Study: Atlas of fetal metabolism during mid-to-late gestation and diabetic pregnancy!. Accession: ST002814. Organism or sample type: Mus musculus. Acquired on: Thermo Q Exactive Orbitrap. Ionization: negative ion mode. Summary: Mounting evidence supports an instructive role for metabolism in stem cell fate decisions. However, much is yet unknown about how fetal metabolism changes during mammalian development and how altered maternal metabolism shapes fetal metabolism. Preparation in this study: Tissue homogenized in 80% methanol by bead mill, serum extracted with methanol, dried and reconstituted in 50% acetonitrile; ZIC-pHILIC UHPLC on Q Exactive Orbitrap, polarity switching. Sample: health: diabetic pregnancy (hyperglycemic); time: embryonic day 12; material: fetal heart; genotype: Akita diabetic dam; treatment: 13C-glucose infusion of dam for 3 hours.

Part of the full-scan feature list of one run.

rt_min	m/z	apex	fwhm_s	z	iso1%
15.27	192.918	2.3e4	273	-	-
15.33	175.932	1.5e4	24	-	-
15.33	146.986	9.1e3	51	-	-
15.39	182.938	6.4e4	34	-	-
15.39	312.913	1.0e4	126	-	-
15.44	182.930	3.8e4	54	-	-
15.44	165.942	2.0e4	310	-	-
15.44	284.048	1.6e4	279	-	-
15.44	166.076	1.5e4	391	-	-
15.44	248.079	9.5e3	320	-	-
15.50	74.992	5.2e4	446	-	-
15.50	328.924	4.2e4	215	-	-
15.50	478.789	1.3e4	24	-	-
15.50	134.972	1.1e4	313	-	-
15.50	336.867	1.0e4	184	-	-
15.56	132.983	1.4e4	282	-	-
15.56	347.987	9.9e3	280	-	-
15.56	83.993	9.6e3	201	-	-
15.56	332.896	9.5e3	102	-	-
15.56	99.970	8.9e3	299	-	-
15.61	143.011	1.1e4	510	-	-
15.61	72.968	1.1e4	442	-	-
15.67	307.995	1.4e4	277	-	-
15.73	103.919	1.8e4	195	-	-
15.73	190.918	1.5e4	266	-	-
15.73	91.030	8.6e3	130	-	-
15.78	184.989	2.3e4	37	-	-
15.78	166.060	1.2e4	177	-	-
15.78	330.008	1.1e4	270	-	-
15.78	169.086	1.1e4	41	-	-
15.84	106.942	2.0e4	206	-	-
15.84	172.916	1.7e4	266	-	-
15.84	276.926	9.9e3	95	-	-
15.84	156.938	9.2e3	249	-	-
15.84	111.044	8.7e3	109	-	-
15.90	182.935	7.7e4	58	-	-
15.90	182.987	6.3e4	51	-	-
15.90	314.885	2.2e4	198	-	-
15.90	234.925	1.1e4	215	-	-
15.90	350.019	1.1e4	256	-	-
15.90	100.003	8.5e3	282	-	-
15.95	242.175	9.4e3	364	-	-
16.01	418.024	8.5e3	215	-	-
16.06	176.941	3.2e4	277	-	-
16.06	366.046	1.1e4	188	-	-
16.06	207.049	9.4e3	239	-	-
16.12	354.878	1.9e4	201	-	-
16.12	156.947	1.6e4	218	-	-
16.12	447.995	1.2e4	187	-	-
16.12	334.042	1.1e4	253	-	-
16.18	182.930	4.2e4	34	-	-
16.18	212.950	1.3e4	184	-	-
16.18	406.901	1.2e4	218	-	-
16.23	339.199	1.4e4	510	-	-
16.23	166.047	1.0e4	219	-	-
16.29	184.931	2.4e4	65	-	-
16.29	182.946	2.3e4	89	-	-
16.29	124.039	9.9e3	439	-	-
16.35	148.960	2.4e4	269	-	-
16.35	322.861	9.7e3	215	-	-
16.35	187.904	9.5e3	31	-	-
16.41	305.994	2.7e4	273	-	-
16.41	142.962	1.6e4	296	-	-
16.41	141.965	1.5e4	283	-	-
16.41	146.965	1.2e4	31	-	-
16.41	172.975	1.2e4	263	-	-
16.41	144.914	1.0e4	41	-	-
16.41	125.023	9.0e3	225	-	-
16.46	280.905	2.3e4	273	-	-
16.46	123.945	1.8e4	34	-	-
16.46	268.920	9.6e3	180	-	-
16.58	268.071	3.7e4	276	-	-
16.58	256.890	1.9e4	263	-	-
16.58	258.891	1.6e4	277	-	-
16.58	138.981	8.6e3	177	-	-
16.63	156.942	1.8e5	316	-	-
16.63	250.947	1.1e5	222	-	-
16.63	254.918	8.0e4	222	-	-
16.63	192.975	1.9e4	197	-	-
16.63	266.038	1.3e4	252	-	-
16.63	256.105	9.9e3	41	-	-
16.63	320.890	9.1e3	146	-	-
16.69	182.896	5.5e4	17	-	-
16.69	134.960	3.9e4	449	-	-
16.69	254.931	1.9e4	163	-	-
16.69	388.029	1.1e4	201	-	-
16.75	140.964	1.0e5	313	-	-
16.75	184.937	1.7e4	24	-	-
16.75	252.943	1.4e4	198	-	-
16.75	232.949	1.4e4	143	-	-
16.75	251.946	1.3e4	184	-	-
16.75	238.948	1.2e4	256	-	-
16.80	154.971	3.3e4	167	-	-
16.80	182.997	3.0e4	51	-	-
16.80	188.953	1.7e4	273	-	-
16.80	214.933	1.6e4	286	-	-
16.80	184.994	9.3e3	88	-	-
16.86	90.970	1.8e5	544	-	-
16.86	172.969	1.5e5	225	-	-
16.86	194.951	1.1e5	214	-	-
16.86	154.958	3.9e4	222	-	-
16.86	288.070	3.0e4	204	-	-
16.86	198.948	1.1e4	215	-	-
16.86	187.060	9.7e3	105	-	-
16.86	255.918	9.7e3	212	-	-
16.91	168.960	4.3e4	201	-	-
16.91	152.982	2.6e4	205	-	-
16.91	196.940	1.4e4	198	-	-
16.97	182.992	4.2e4	41	-	-
16.97	194.963	2.2e4	153	-	-
17.03	182.937	6.5e4	71	-	-
17.08	371.965	1.4e4	277	-	-
17.08	118.008	1.4e4	232	-	-
17.08	166.078	1.2e4	34	-	-
17.08	115.050	1.0e4	496	-	-
17.08	292.916	9.4e3	133	-	-
17.08	210.925	9.0e3	142	-	-
17.08	328.887	8.7e3	139	-	-
17.14	156.907	3.0e4	37	-	-
17.14	114.950	2.6e4	307	-	-
17.14	354.041	1.9e4	194	-	-
17.14	280.872	1.1e4	260	-	-
17.14	274.918	9.8e3	173	-	-
17.14	327.984	9.3e3	267	-	-
17.20	158.975	2.0e4	310	-	-
17.20	299.863	1.3e4	27	-	-
17.25	258.947	2.0e4	173	-	-
17.25	234.932	1.7e4	204	-	-
17.25	294.923	9.5e3	136	-	-
17.31	208.953	1.5e4	177	-	-
17.31	224.947	1.0e4	267	-	-
17.31	160.909	8.9e3	20	-	-
17.42	178.974	3.6e4	204	-	-
17.42	176.935	1.8e4	256	-	-
17.42	296.882	1.5e4	136	-	-
17.42	91.030	8.5e3	68	-	-
17.48	294.911	2.7e4	194	-	-
17.48	227.915	1.6e4	48	-	-
17.48	282.904	1.1e4	177	-	-
17.53	180.957	9.8e4	280	1	15
17.53	234.944	4.9e4	129	-	-
17.53	300.904	2.8e4	149	-	-
17.53	247.930	1.2e4	153	-	-
17.53	120.995	1.1e4	190	-	-
17.53	346.844	9.4e3	34	-	-
17.53	226.936	8.8e3	44	-	-
17.59	222.914	1.4e5	280	-	-
17.59	189.957	1.7e4	273	-	-
17.59	234.956	1.5e4	81	-	-
17.59	288.894	1.5e4	197	-	-
17.59	316.892	1.4e4	81	-	-
17.59	231.914	1.4e4	283	-	-
17.59	411.957	1.2e4	218	-	-
17.59	366.875	1.1e4	34	-	-
17.59	344.852	1.1e4	61	-	-
17.65	290.029	7.5e4	287	-	-
17.65	272.018	4.7e4	290	-	-
17.65	206.936	1.6e4	280	-	-
17.65	298.940	1.6e4	51	-	-
17.65	276.901	1.4e4	191	-	-
17.65	448.835	1.3e4	38	-	-
17.65	346.876	1.3e4	246	-	-
17.65	342.872	1.2e4	129	-	-
17.65	440.006	1.1e4	250	-	-
17.65	135.065	9.6e3	303	-	-
17.65	240.889	9.2e3	129	-	-
17.65	236.933	9.0e3	85	-	-
17.71	300.916	3.6e4	48	-	-
17.71	200.941	1.5e4	439	-	-
17.71	274.925	9.9e3	102	-	-
17.71	412.848	8.8e3	24	-	-
17.71	302.905	8.5e3	31	-	-
17.76	204.912	8.7e4	218	-	-
17.76	288.886	3.2e4	51	-	-
17.76	316.044	2.1e4	284	-	-
17.76	260.923	1.7e4	180	-	-
17.76	426.854	1.6e4	41	-	-
17.76	271.907	1.4e4	78	-	-
17.76	83.024	1.0e4	14	-	-
17.76	156.951	1.0e4	197	-	-
17.76	382.864	9.6e3	27	-	-
17.82	200.956	1.7e5	92	-	-
17.82	246.929	9.8e4	81	-	-
17.82	244.905	7.0e4	41	-	-
17.82	312.901	5.2e4	44	-	-
17.82	224.915	5.2e4	225	-	-
17.82	184.989	2.2e4	81	-	-
17.82	248.927	1.8e4	58	-	-
17.82	308.882	1.4e4	24	-	-
17.82	348.874	1.2e4	54	-	-
17.82	166.076	1.2e4	48	-	-
17.82	388.867	9.9e3	24	-	-
17.82	410.824	8.7e3	38	-	-
17.88	266.929	1.4e5	44	-	-
17.88	312.010	1.0e5	65	1	8
17.88	328.878	9.4e4	44	-	-
17.88	377.982	7.7e4	41	-	-
17.88	310.877	6.4e4	38	-	-
17.88	262.907	6.3e4	51	-	-
17.88	264.908	3.8e4	51	-	-
17.88	306.897	3.4e4	71	-	-
17.88	356.000	2.1e4	58	-	-
17.88	247.911	2.0e4	48	-	-
17.88	286.922	1.9e4	38	-	-
17.88	300.893	1.5e4	31	-	-
17.88	406.880	1.1e4	31	-	-
17.88	330.912	8.7e3	78	-	-
17.93	372.892	1.0e5	27	-	-
17.93	332.900	7.7e4	31	-	-
17.93	394.850	7.4e4	34	-	-
17.93	306.921	6.5e4	31	-	-
17.93	434.842	5.2e4	27	-	-
17.93	418.865	3.8e4	24	-	-
17.93	500.812	3.8e4	20	-	-
17.93	417.975	3.7e4	38	-	-
17.93	352.893	3.6e4	38	-	-
17.93	370.872	3.4e4	27	-	-
17.93	483.946	2.7e4	20	-	-
17.93	378.872	2.5e4	34	-	-
17.93	258.909	2.5e4	20	-	-
17.93	330.880	2.3e4	27	-	-
17.93	239.929	1.9e4	27	-	-
17.93	304.900	1.6e4	20	-	-
17.93	333.879	1.5e4	20	-	-
17.93	240.949	1.4e4	38	-	-
17.93	461.964	1.4e4	31	-	-
17.99	291.895	9.3e4	20	-	-
17.99	364.872	7.9e4	17	-	-
17.99	438.864	7.3e4	20	-	-
17.99	356.884	6.9e4	17	-	-
17.99	311.890	6.8e4	20	-	-
17.99	303.902	6.7e4	17	-	-
17.99	416.841	6.1e4	24	-	-
17.99	478.856	5.1e4	17	-	-
17.99	250.920	4.5e4	24	-	-
17.99	436.843	3.3e4	24	-	-
17.99	283.906	3.2e4	14	-	-
17.99	456.833	3.1e4	17	-	-
17.99	313.901	2.9e4	17	-	-
17.99	589.910	2.6e4	17	-	-
17.99	606.777	2.6e4	20	-	-
17.99	522.804	2.4e4	17	-	-
17.99	611.955	2.4e4	20	-	-
17.99	524.829	2.3e4	14	-	-
17.99	527.972	2.0e4	20	-	-
17.99	505.990	1.8e4	24	-	-
17.99	544.828	1.6e4	17	-	-
17.99	254.070	1.3e4	20	-	-
18.05	344.876	8.6e4	17	-	-
18.05	450.840	7.7e4	17	-	-
18.05	366.884	7.4e4	21	-	-
18.05	397.858	7.1e4	21	-	-
18.05	336.888	7.0e4	17	-	-
18.05	419.865	5.7e4	17	-	-
18.05	386.880	5.6e4	17	-	-
18.05	409.866	5.5e4	17	-	-
18.05	495.833	5.3e4	21	-	-
18.05	417.854	5.3e4	21	-	-
18.05	462.848	5.3e4	13	-	-
18.05	399.869	5.1e4	17	-	-
18.05	333.898	5.1e4	21	-	-
18.05	515.830	4.9e4	17	-	-
18.05	389.869	4.8e4	17	-	-
18.05	470.836	4.3e4	13	-	-
18.05	556.804	4.3e4	21	-	-
18.05	503.822	4.3e4	21	-	-
18.05	442.851	4.1e4	17	-	-
18.05	355.872	3.9e4	17	-	-
18.05	346.887	3.9e4	17	-	-
18.05	101.979	3.7e4	21	-	-
18.05	609.786	3.4e4	14	-	-
18.05	210.079	3.2e4	27	-	-
18.05	396.860	3.1e4	14	-	-
18.05	375.868	3.0e4	17	-	-
18.05	472.848	2.8e4	17	-	-
18.05	376.863	2.7e4	31	-	-
18.05	373.884	2.7e4	14	-	-
18.05	628.768	2.3e4	14	-	-
18.05	160.948	1.7e4	463	-	-
18.05	148.060	1.5e4	561	-	-
18.05	357.385	1.3e4	14	-	-
18.11	505.833	6.8e4	17	-	-
18.11	452.851	5.6e4	21	-	-
18.11	538.819	5.2e4	21	-	-
18.11	523.818	4.5e4	21	-	-
18.11	558.815	4.4e4	21	-	-
18.11	644.783	4.2e4	14	-	-
18.11	439.861	4.1e4	14	-	-
18.11	568.811	4.0e4	20	-	-
18.11	548.814	3.9e4	17	-	-
18.11	485.837	3.9e4	21	-	-
18.11	611.797	3.0e4	20	-	-
18.11	621.792	2.7e4	17	-	-
18.11	715.751	2.5e4	14	-	-
18.11	449.843	2.2e4	13	-	-
18.11	803.732	2.2e4	17	-	-
18.11	629.782	1.8e4	14	-	-
18.16	760.749	6.6e4	31	-	-
18.16	749.758	5.5e4	31	-	-
18.16	758.750	4.3e4	38	-	-
18.16	788.733	2.9e4	21	-	-
18.16	576.800	2.7e4	21	-	-
18.16	676.108	2.0e4	24	-	-
18.16	864.712	2.0e4	34	-	-
18.22	526.826	1.1e5	31	-	-
18.22	825.726	6.7e4	34	1	43
18.22	686.274	4.9e4	31	2	78
18.22	580.310	4.4e4	31	2	101
18.22	683.771	4.0e4	20	-	-
18.22	817.395	3.4e4	20	-	-
18.22	972.678	3.2e4	24	-	-
18.22	655.287	3.1e4	27	-	-
18.22	919.696	3.0e4	20	-	-
18.22	664.779	2.8e4	17	-	-
18.22	91.637	2.8e4	27	-	-
18.22	898.203	2.7e4	24	2	98
18.22	142.995	2.1e4	75	-	-
18.22	732.758	1.6e4	24	-	-
18.28	546.823	2.4e5	38	-	-
18.28	791.736	1.6e5	31	1	20
18.28	100.994	1.6e5	24	-	-
18.28	754.080	1.3e5	27	-	-
18.28	844.719	1.3e5	31	1	24
18.28	802.737	1.3e5	31	-	-
18.28	732.090	1.0e5	24	-	-
18.28	789.401	9.8e4	27	-	-
18.28	122.961	8.8e4	24	-	-
18.28	696.773	8.5e4	31	-	-
18.28	601.803	7.3e4	38	-	-
18.28	873.376	6.4e4	27	-	-
18.28	950.685	6.3e4	27	-	-
18.28	813.732	5.6e4	31	-	-
18.28	188.928	5.6e4	21	-	-
18.28	772.242	4.9e4	24	-	-
18.28	122.931	4.7e4	27	-	-
18.28	838.389	3.7e4	21	-	-
18.28	711.430	3.5e4	20	-	-
18.28	795.412	3.2e4	17	-	-
18.28	845.222	3.0e4	24	2	102
18.28	661.449	2.9e4	24	-	-
18.28	708.268	2.4e4	20	-	-
18.28	769.768	2.4e4	24	-	-
18.28	102.063	2.3e4	620	-	-
18.28	816.080	2.0e4	17	-	-
18.33	738.754	2.3e5	31	1	19
18.33	771.741	2.2e5	27	-	-
18.33	654.785	1.9e5	34	-	-
18.33	100.996	1.9e5	24	-	-
18.33	100.974	1.9e5	24	-	-
18.33	182.987	1.3e5	41	-	-
18.33	401.368	1.2e5	34	-	-
18.33	897.701	1.1e5	27	1	23
18.33	707.767	1.0e5	31	-	-
18.33	838.055	9.5e4	21	-	-
18.33	683.437	9.4e4	27	-	-
18.33	767.412	9.1e4	27	-	-
18.33	895.365	6.7e4	27	-	-
18.33	652.788	6.7e4	38	-	-
18.33	613.296	6.2e4	31	2	111
18.33	866.713	6.2e4	31	-	-
18.33	228.896	5.7e4	17	-	-
18.33	168.972	5.3e4	31	-	-
18.33	739.256	5.3e4	31	2	86
18.33	590.813	5.1e4	31	-	-
18.33	792.239	4.4e4	24	2	75
18.33	789.736	4.1e4	20	-	-
18.33	780.757	3.9e4	24	-	-
18.33	966.008	3.8e4	21	-	-
18.33	724.769	3.1e4	24	-	-
18.33	874.044	3.0e4	17	-	-
18.33	803.069	2.9e4	21	-	-
18.33	73.976	2.1e4	24	-	-
18.39	484.849	1.8e5	38	-	-
18.39	378.885	1.7e5	28	-	-
18.39	122.961	1.6e5	24	-	-
18.39	122.952	1.6e5	17	-	-
18.39	246.942	1.4e5	24	-	-
18.39	253.926	1.4e5	24	-	-
18.39	877.704	1.3e5	27	1	23
18.39	122.971	1.3e5	31	-	-
18.39	908.703	1.1e5	31	-	-
18.39	860.044	1.1e5	24	-	-
18.39	348.387	1.1e5	38	2	45
18.39	188.931	9.0e4	17	-	-
18.39	164.977	8.7e4	31	-	-
18.39	188.912	8.3e4	21	-	-
18.39	182.955	7.9e4	96	-	-
18.39	183.024	7.7e4	27	-	-
18.39	293.919	7.5e4	28	-	-
18.39	101.012	7.4e4	21	-	-
18.39	228.921	7.3e4	21	-	-
18.39	123.002	7.1e4	31	-	-
18.39	983.669	7.1e4	27	-	-
18.39	666.278	7.0e4	31	2	101
18.39	131.966	6.5e4	27	-	-
18.39	122.984	6.4e4	31	-	-
18.39	84.989	6.3e4	31	-	-
18.39	100.971	6.1e4	41	-	-
18.39	719.260	6.0e4	34	-	-
18.39	855.723	5.8e4	27	-	-
